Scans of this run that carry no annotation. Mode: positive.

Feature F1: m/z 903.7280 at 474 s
109.1022 15
111.1171 13
115.1151 17
117.0918 26
123.1172 18
133.0872 39
173.1516 59
174.1549 12
177.1104 29
231.1947 58
289.2400 29
291.2176 15
347.2755 20
383.3154 16
383.3556 20
405.3193 13
635.3916 16
885.6536 100
886.6486 46
887.6631 29
888.6543 15
894.8711 12

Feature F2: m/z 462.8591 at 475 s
140.1155 5
173.1517 11
185.1313 5
188.1050 6
243.1584 9
289.2384 9
318.6937 9
327.2068 6
327.7104 6
329.1862 11
363.3350 6
383.3126 100
384.3133 27
445.3623 7
451.8413 15
452.3507 14
452.8547 13
454.3197 63
454.8231 20
455.3262 34
455.8290 16
460.8497 9

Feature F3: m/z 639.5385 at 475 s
97.1006 16
117.0892 18
133.0856 94
175.0981 15
177.1131 100
178.1152 14
221.1383 53
225.2543 19
226.2662 15
227.2006 15
239.1510 14
265.1650 42
283.1720 33
309.1873 26
313.3087 67
314.3121 14
325.1959 17
327.2006 15
357.3354 53
358.3349 19
415.2547 53
596.4695 18

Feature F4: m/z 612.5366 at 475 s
117.0908 4
133.0864 9
134.0909 3
177.1119 11
221.1371 6
225.2570 3
265.1636 4
269.2833 4
283.1786 4
311.2921 2
313.3114 9
327.1962 4
353.2159 4
357.3352 10
371.2277 15
372.2289 5
373.2427 3
401.3620 3
595.4780 100
596.4795 26
597.4836 7
598.4833 5

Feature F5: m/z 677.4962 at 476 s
107.0877 19
123.1159 21
125.0960 24
140.0473 26
142.0567 20
227.1976 22
251.1283 19
282.1915 22
305.1923 20
332.1161 19
337.1079 33
338.1042 33
339.7229 19
365.1333 30
366.1440 30
367.2798 20
483.3589 31
516.2275 24
637.3194 19
673.4567 20
675.3997 32
675.4962 100

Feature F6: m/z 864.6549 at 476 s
158.1217 18
177.1153 23
185.1528 20
189.0033 19
199.0693 21
251.0968 18
255.2504 24
267.1707 18
296.2013 20
307.1508 20
315.1713 22
353.2913 19
355.2259 23
406.3298 19
549.3865 28
720.3309 22
799.4935 19
843.6195 23
860.6537 95
861.6644 100
862.6617 40
862.8765 20

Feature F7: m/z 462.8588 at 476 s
125.0938 8
140.1132 7
188.1051 8
217.1044 7
231.1924 12
239.1499 7
251.0527 7
296.1910 9
298.1720 8
329.1838 8
340.2157 7
363.3382 9
383.3136 100
384.3138 31
403.3496 8
428.3603 12
451.8416 13
452.8528 14
453.3557 9
454.3192 26
455.3260 17
461.3047 10

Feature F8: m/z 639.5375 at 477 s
133.0857 61
134.0899 14
177.1113 100
183.2074 11
221.1374 62
225.2580 21
239.1511 15
265.1657 33
309.1916 24
313.3093 66
314.3237 16
327.2056 15
357.3371 30
415.2533 61
416.2600 27
463.4005 12
483.3574 12
551.4559 15
559.4142 28
560.4170 12
595.4755 15
637.4363 14

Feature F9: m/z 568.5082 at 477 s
133.0880 10
177.1113 12
221.1388 13
239.1460 4
265.1675 4
309.1920 3
311.2945 6
313.3085 11
314.3205 3
327.2018 27
328.2012 7
357.3390 8
419.3730 4
463.4020 3
464.4059 3
485.2430 3
487.3403 3
551.4522 100
552.4529 32
553.4587 12
554.4695 4
566.8614 3

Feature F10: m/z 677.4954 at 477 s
105.0687 29
133.1008 33
149.0204 29
205.1232 35
213.1097 46
227.1985 91
231.1757 32
249.0658 29
273.1935 35
317.1297 36
329.1554 29
365.1360 65
431.2307 36
495.3035 36
548.8723 30
576.3537 35
616.3395 32
648.4042 30
660.5397 36
674.5320 30
675.4445 41
675.5005 100

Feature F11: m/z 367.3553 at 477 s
91.0544 12
105.0709 18
109.1035 14
116.0583 19
117.0691 34
119.0854 38
131.0827 19
133.0991 33
143.0898 12
145.1013 32
147.1160 29
157.1008 17
159.1168 38
173.1294 12
201.1655 20
213.1620 22
233.2252 29
241.1934 29
242.1984 12
255.2052 14
261.2545 15
365.1358 100

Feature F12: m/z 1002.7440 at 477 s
185.1204 6
205.0008 6
227.2007 11
279.0840 5
287.1493 6
311.2949 100
312.2958 33
321.2001 7
333.0661 5
427.3444 9
461.2662 7
464.2021 5
466.4126 6
485.2666 5
529.2740 14
530.2831 10
559.3553 6
587.0900 5
589.2745 6
824.4824 6
985.6817 14
986.6671 8

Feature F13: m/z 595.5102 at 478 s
117.0899 8
133.0857 100
134.0897 15
177.1128 63
178.1175 12
179.1242 8
221.1371 47
222.1450 7
225.2566 25
265.1632 14
269.2836 15
309.1925 17
313.3105 43
314.3122 14
327.2017 14
357.3369 39
358.3401 9
371.2278 52
372.2345 13
507.4282 13
515.3942 12
551.4532 14

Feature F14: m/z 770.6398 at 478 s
97.1001 20
117.0983 13
133.0868 13
137.1334 7
146.0944 8
203.1064 7
221.1393 7
293.2114 8
307.1708 8
309.1855 8
339.3226 11
340.3268 10
353.2149 9
406.3177 7
472.4022 10
529.2847 10
665.5155 7
731.3970 7
753.5698 100
754.5789 29
755.5647 8
765.6411 10

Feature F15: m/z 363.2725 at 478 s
105.0326 9
106.0375 8
121.0226 11
141.1600 9
145.1036 11
149.0234 100
157.1033 9
159.1232 9
163.0774 9
164.0787 13
167.0364 10
247.1351 7
285.2623 9
359.2880 11
361.3488 7

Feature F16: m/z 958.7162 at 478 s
133.0840 3
171.1377 5
172.1393 4
227.2013 16
269.7278 3
311.2946 100
312.2979 22
313.3058 5
422.3855 3
427.3409 3
529.2797 7
530.2767 5
573.2993 3
761.4358 4
790.6191 3
819.5873 3
941.0837 3
941.6344 7
943.6269 3
954.6620 3
956.6514 13
957.0696 3

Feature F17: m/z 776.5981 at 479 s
119.0882 19
165.0868 17
184.1721 17
187.0296 19
204.1477 17
219.1275 17
273.0851 21
309.2555 18
399.2276 17
511.3200 24
520.3509 17
575.4186 17
581.4340 18
678.4827 19
736.6545 17
755.5725 20
756.5778 23
772.6061 78
773.5205 19
773.6074 100
774.6028 23
775.0416 31

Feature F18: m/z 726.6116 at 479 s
112.1203 8
133.0860 31
165.1624 8
177.1142 19
221.1413 11
265.1665 28
281.1938 8
309.1947 8
331.2327 9
339.3266 10
353.2193 16
365.1345 17
383.3523 9
429.8076 8
442.2661 8
459.2782 22
460.2739 8
468.3621 8
539.8456 8
709.5462 100
710.5475 29
711.5527 21

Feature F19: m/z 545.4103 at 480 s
118.9776 37
145.1013 37
156.1529 37
183.9969 60
235.1405 40
235.1618 58
239.1478 72
255.2251 37
283.1844 39
311.2061 42
355.2785 54
371.2495 44
405.3546 40
449.3820 82
459.1828 40
463.2722 100
464.2708 49
466.4094 82
467.4211 39
468.4182 42
542.2292 65
543.2347 93

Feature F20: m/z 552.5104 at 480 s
117.0898 19
121.1036 13
133.0860 100
161.1133 13
177.1129 37
179.1320 13
201.9833 15
209.1291 13
221.1389 33
225.2584 26
269.2910 18
283.1727 36
313.3109 47
327.2022 41
328.1968 19
357.3353 20
427.3378 15
428.3387 32
471.3662 24
507.4277 97
508.4248 57
550.6251 21

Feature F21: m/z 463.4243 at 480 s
93.0724 9
111.1194 10
113.1352 22
133.0861 54
141.1625 13
151.0980 13
155.1775 8
169.1916 10
177.1118 50
178.1090 13
195.1237 19
196.1266 12
235.1313 10
239.1488 100
241.1569 10
286.2169 9
313.3131 21
314.3178 10
357.3394 13
383.3057 10
419.3726 23
461.3397 8

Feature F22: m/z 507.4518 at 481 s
133.0861 21
151.0975 3
155.1812 3
177.1108 16
195.1207 5
221.1380 6
239.1493 6
265.1616 3
269.2832 2
283.1756 22
284.1804 4
311.2942 3
313.3092 7
357.3352 5
405.3560 4
408.3733 2
427.3399 100
428.3430 27
429.3465 4
463.3990 16
464.4022 8
505.3567 2

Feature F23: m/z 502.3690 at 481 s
97.0654 1
113.1352 1
124.9949 2
127.1453 1
133.0862 2
134.0567 1
151.1038 1
177.1128 2
178.1196 1
195.1216 9
196.1281 2
213.0836 1
223.1435 1
233.1842 1
299.2953 3
300.2975 2
405.3570 100
406.3598 30
407.3657 9
422.3831 9
423.3835 2
468.3234 1

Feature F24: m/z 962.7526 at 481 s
133.0857 9
159.1358 5
171.1384 6
173.1497 6
223.1424 5
227.1990 15
228.2045 6
255.2420 5
309.2812 5
311.2951 100
312.2967 30
313.3025 7
427.3396 10
428.3374 6
443.3722 6
529.2739 6
623.3351 7
945.6998 6
956.6229 7
959.0945 6
959.6393 5
960.6740 15

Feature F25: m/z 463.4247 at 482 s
89.0580 8
111.1159 8
125.1329 6
133.0862 94
134.0886 7
151.0970 19
155.1771 10
177.1110 39
195.1238 23
221.1382 13
225.2557 23
239.1488 100
240.1514 16
269.2860 11
313.3091 14
314.3103 5
357.3349 9
359.3541 5
375.3537 7
383.3036 6
419.3728 30
420.3780 10

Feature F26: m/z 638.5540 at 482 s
95.0865 5
123.1137 7
125.1316 6
133.0874 12
177.1109 13
221.1376 12
227.2001 10
265.1649 11
278.2875 7
309.1906 11
339.3235 9
371.2269 13
372.2336 8
383.3517 9
469.3393 7
559.4144 7
560.4152 7
577.4684 6
621.4932 100
622.4992 55
623.5012 11
636.4299 8

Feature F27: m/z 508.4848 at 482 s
133.0857 5
143.1036 3
156.0957 4
159.1207 3
163.1460 3
177.1656 3
238.1621 3
239.1478 5
249.1882 4
283.1708 6
305.2444 3
315.2278 3
320.7655 3
369.3479 3
427.3397 100
428.3423 22
429.3416 8
451.3585 4
463.3996 7
473.8035 3
505.3404 3
505.9618 3

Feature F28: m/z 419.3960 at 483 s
97.1020 3
107.0699 7
125.1316 3
127.1479 4
133.0864 68
134.0886 3
141.1657 3
151.0960 17
169.1947 5
177.1122 30
178.1162 3
183.2121 3
195.1231 100
196.1279 9
225.2561 5
313.3087 10
314.3162 3
353.3250 3
357.3370 3
358.3354 3
375.3490 4
405.3529 4

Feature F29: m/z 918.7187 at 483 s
227.2003 26
228.2005 12
229.9205 12
246.9212 11
247.9326 19
311.2949 85
312.3022 17
321.9313 42
341.9391 17
342.9230 11
431.9477 15
433.9416 18
453.9453 20
454.9341 19
545.9590 12
565.9647 35
566.9525 14
657.9719 24
677.9767 76
789.9912 100
790.9952 11
916.6528 13

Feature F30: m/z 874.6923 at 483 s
115.0699 3
133.0861 8
165.1328 3
177.1127 5
227.1278 3
227.2016 7
268.2964 3
286.1799 3
311.2952 100
312.2960 22
313.3036 8
393.3876 3
397.3306 6
398.3254 4
503.3759 3
776.5948 3
787.5198 3
788.5285 5
824.9622 3
857.6153 12
859.6228 3
872.6237 4

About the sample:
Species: Homo sapiens
Acquired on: maXis
Material: skin swab
Title: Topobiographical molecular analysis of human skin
